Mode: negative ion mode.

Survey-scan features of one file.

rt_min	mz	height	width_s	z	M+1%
10.85	118.930	7.1e0	8	-	-
10.86	100.931	2.9e1	10	-	-
10.86	138.875	1.6e1	5	-	-
10.86	183.011	1.3e1	3	-	-
10.87	136.874	2.1e1	5	-	-
10.87	162.980	1.1e1	6	-	-
10.88	151.873	1.2e1	4	-	-
10.92	163.854	1.5e1	4	-	-
10.93	138.870	1.4e1	8	-	-
10.93	146.939	1.1e1	4	-	-
10.94	161.864	1.3e1	4	-	-
10.94	208.826	8.4e0	9	-	-
10.94	118.925	8.1e0	5	-	-
10.94	182.867	7.5e0	4	-	-
10.95	127.870	3.3e1	21	-	-
10.95	134.892	2.7e1	4	-	-
10.95	153.869	9.1e0	5	-	-
10.97	164.838	2.2e1	9	-	-
10.97	178.978	6.7e0	5	-	-
10.98	102.949	1.6e1	2	-	-
10.98	485.286	1.3e1	5	-	-
10.98	118.991	7.1e0	3	-	-
10.99	103.919	1.0e1	12	-	-
10.99	128.930	4.6e0	10	-	-
11.01	180.869	1.2e1	8	-	-
11.01	179.839	9.7e0	10	-	-
11.02	134.985	9.1e0	3	-	-
11.03	100.932	1.7e1	6	-	-
11.04	181.848	5.4e0	4	-	-
11.05	162.979	9.1e0	4	-	-
11.07	137.008	3.8e1	78	-	-
11.07	143.868	1.2e1	9	-	-
11.07	112.987	7.9e0	5	-	-
11.09	128.872	5.1e0	4	-	-
11.09	100.926	2.4e1	4	-	-
11.09	486.277	6.1e0	5	-	-
11.11	102.947	2.1e1	9	-	-
11.11	145.926	8.1e0	4	-	-
11.12	174.827	2.4e1	5	-	-
11.12	100.934	1.5e1	4	-	-
11.12	138.875	1.5e1	4	-	-
11.13	140.866	7.1e0	4	-	-
11.15	115.919	4.3e1	30	-	-
11.15	117.927	2.5e1	7	-	-
11.15	164.836	2.3e1	11	-	-
11.15	176.828	1.0e1	10	-	-
11.15	112.985	7.1e0	5	-	-
11.15	134.987	6.1e0	4	-	-
11.16	127.871	2.8e1	17	-	-
11.16	157.860	8.9e0	6	-	-
11.17	114.934	9.1e0	5	-	-
11.18	141.867	1.5e1	10	-	-
11.19	171.834	6.1e0	9	-	-
11.20	153.873	9.1e0	7	-	-
11.20	117.931	1.3e1	3	-	-
11.21	297.152	1.3e1	5	-	-
11.22	135.895	1.1e1	5	-	-
11.22	316.729	9.1e0	3	-	-
11.22	122.891	8.1e0	4	-	-
11.22	173.833	7.1e0	5	-	-
11.23	168.836	5.1e1	11	-	-
11.23	138.868	1.4e1	15	-	-
11.23	162.983	1.1e1	6	-	-
11.24	405.270	1.4e1	3	-	-
11.25	129.869	7.7e0	6	-	-
11.27	199.805	5.0e1	43	-	-
11.27	485.283	1.5e1	6	-	-
11.27	134.985	8.3e0	7	-	-
11.27	140.868	8.1e0	3	-	-
11.27	324.754	5.0e0	4	-	-
11.28	138.868	1.4e1	15	-	-
11.28	163.864	1.0e1	6	-	-
11.29	137.010	3.4e1	14	-	-
11.29	153.875	6.1e0	5	-	-
11.30	316.730	1.0e1	4	-	-
11.30	103.921	7.2e0	7	-	-
11.31	201.803	1.1e1	7	-	-
11.31	206.972	1.2e1	5	-	-
11.31	159.874	1.1e1	4	-	-
11.33	114.941	1.1e1	5	-	-
11.34	297.152	1.3e1	7	-	-
11.34	180.855	1.2e1	3	-	-
11.35	201.797	1.3e1	5	-	-
11.36	164.838	2.6e1	10	-	-
11.36	190.829	6.1e0	7	-	-
11.36	118.898	5.1e0	4	-	-
11.37	405.264	1.5e1	4	-	-
11.38	199.805	4.4e1	7	-	-
11.38	277.145	1.0e1	4	-	-
11.41	136.876	2.9e1	11	-	-
11.41	128.876	5.1e0	5	-	-
11.41	216.813	4.1e0	4	-	-
11.42	314.735	1.5e1	4	-	-
11.42	161.859	1.0e1	5	-	-
11.42	653.372	5.1e0	5	-	-
11.44	143.868	7.1e0	3	-	-
11.44	505.261	7.1e0	4	-	-
11.44	158.845	5.1e0	8	-	-
11.44	118.934	4.1e0	4	-	-
11.45	114.937	1.2e1	4	-	-
11.45	102.904	3.0e0	4	-	-
11.46	112.985	8.1e0	13	-	-
11.47	168.834	4.5e1	6	-	-
11.47	316.727	1.1e1	4	-	-
11.48	162.982	1.1e1	9	-	-
11.48	118.993	7.1e0	4	-	-
11.48	517.121	5.1e0	4	-	-
11.48	184.875	4.5e0	6	-	-
11.49	326.766	6.1e0	7	-	-
11.49	101.929	4.9e0	5	-	-
11.49	218.818	4.1e0	5	-	-
11.50	405.273	1.6e1	5	-	-
11.50	177.848	1.3e1	4	-	-
11.51	174.831	3.4e1	19	-	-
11.51	297.738	5.1e0	4	-	-
11.53	265.149	5.0e1	30	-	-
11.53	164.837	1.7e1	13	-	-
11.53	201.799	8.1e0	6	-	-
11.53	125.871	3.6e1	9	-	-
11.54	505.276	8.1e0	4	-	-
11.56	157.864	8.5e0	9	-	-
11.56	122.894	6.9e0	4	-	-
11.56	181.841	4.1e0	5	-	-
11.57	168.837	5.0e1	12	-	-
11.57	339.204	8.8e0	5	-	-
11.58	125.875	3.9e1	5	-	-
11.58	176.829	1.0e1	3	-	-
11.58	293.174	7.5e0	6	-	-
11.59	159.866	1.6e1	3	-	-
11.59	297.153	1.6e1	6	-	-
11.60	173.827	6.1e0	6	-	-
11.60	102.920	3.2e0	3	-	-
11.61	100.930	2.3e1	6	-	-
11.61	102.950	1.6e1	5	-	-
11.61	118.930	1.0e1	8	-	-
11.61	505.256	9.1e0	5	-	-
11.61	206.971	8.1e0	5	-	-
11.62	136.876	3.2e1	3	-	-
11.64	186.845	5.9e0	5	-	-
11.64	125.872	2.4e1	4	-	-
11.64	143.864	8.1e0	4	-	-
11.66	134.895	2.8e1	5	-	-
11.66	405.267	1.9e1	8	-	-
11.66	134.987	9.5e0	11	-	-
11.66	118.991	7.1e0	5	-	-
11.68	140.870	7.7e0	4	-	-
11.68	101.927	5.6e0	4	-	-
11.69	141.867	1.7e1	15	-	-
11.69	324.757	5.5e0	5	-	-
11.69	199.858	7.7e0	5	-	-
11.70	174.828	3.4e1	19	-	-
11.70	178.975	7.1e0	7	-	-
11.72	136.872	2.3e1	5	-	-
11.72	102.941	1.4e1	5	-	-
11.72	187.854	7.6e0	4	-	-
11.72	277.140	7.1e0	6	-	-
11.72	157.862	5.9e0	6	-	-
11.73	267.143	5.1e0	4	-	-
11.74	405.275	1.4e1	5	-	-
11.74	214.817	5.9e0	6	-	-
11.74	209.834	5.1e0	4	-	-
11.75	103.922	6.3e0	4	-	-
11.76	141.874	1.3e1	9	-	-
11.76	145.930	7.1e0	2	-	-
11.77	117.929	2.3e1	5	-	-
11.78	183.016	1.2e1	8	-	-
11.78	124.890	5.1e0	4	-	-
11.79	102.946	1.5e1	4	-	-
11.79	157.869	1.1e1	4	-	-
11.80	162.841	5.2e1	8	-	-
11.80	136.875	2.8e1	4	-	-
11.80	206.821	7.1e0	6	-	-
11.81	174.831	3.5e1	3	-	-
11.81	162.986	1.2e1	5	-	-
11.81	178.869	1.1e1	4	-	-
11.81	128.881	5.1e0	6	-	-
11.82	118.991	8.1e0	4	-	-
11.82	241.794	5.1e0	5	-	-
11.84	316.728	1.2e1	4	-	-
11.84	103.914	7.1e0	6	-	-
11.84	118.903	7.1e0	6	-	-
11.84	187.861	5.1e0	3	-	-
11.85	279.156	7.6e0	3	-	-
11.85	129.872	7.1e0	8	-	-
11.86	140.870	1.1e1	16	-	-
11.86	162.982	9.1e0	5	-	-
11.86	182.858	8.1e0	4	-	-
11.86	143.863	7.3e0	9	-	-
11.86	101.929	7.1e0	3	-	-
11.88	112.981	7.1e0	6	-	-
11.90	137.006	2.8e1	16	-	-
11.90	117.924	2.0e1	4	-	-
11.91	134.892	3.2e1	8	-	-
11.91	164.833	2.1e1	5	-	-
11.91	206.969	9.1e0	6	-	-
11.91	134.987	8.1e0	5	-	-
11.92	159.869	1.2e1	8	-	-
11.96	129.868	8.1e0	5	-	-
11.97	178.863	1.2e1	4	-	-
11.97	136.875	2.9e1	4	-	-
